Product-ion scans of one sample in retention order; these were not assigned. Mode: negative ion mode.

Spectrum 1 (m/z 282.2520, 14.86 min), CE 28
215.9278 1
282.2524 100

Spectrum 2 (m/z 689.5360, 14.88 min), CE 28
55.0392 65
121.9847 78
133.9173 85
216.1590 90
216.1786 71
300.9523 82
450.8163 100

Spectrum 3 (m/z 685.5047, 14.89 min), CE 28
58.5477 87
61.7253 87
70.3283 87
79.6043 79
80.6082 82
96.3569 87
120.9006 91
282.5136 92
399.1698 99
439.0151 100

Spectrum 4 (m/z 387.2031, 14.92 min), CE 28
87.0089 67
136.9968 58
228.2703 73
300.9589 100
316.2358 77

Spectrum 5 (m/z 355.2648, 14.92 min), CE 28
59.0141 35
300.9516 19
309.2806 44
311.2753 21
331.9961 17
337.2722 18
355.2595 100

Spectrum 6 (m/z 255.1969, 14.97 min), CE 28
255.1986 6
255.2331 100
255.2988 1

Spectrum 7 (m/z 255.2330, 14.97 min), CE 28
215.2518 1
255.2331 100

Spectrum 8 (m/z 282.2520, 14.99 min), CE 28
215.9256 1
282.2525 100

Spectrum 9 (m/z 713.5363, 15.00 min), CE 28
112.0624 76
115.8960 84
127.9158 100
267.3136 88
332.9136 80

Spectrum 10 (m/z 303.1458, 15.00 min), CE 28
59.0141 64
83.0498 8
205.1956 26
215.2493 11
231.2127 9
256.2360 8
259.2435 100
285.2237 7

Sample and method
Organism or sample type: Mus musculus
MS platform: Thermo Q Exactive HF hybrid Orbitrap
Run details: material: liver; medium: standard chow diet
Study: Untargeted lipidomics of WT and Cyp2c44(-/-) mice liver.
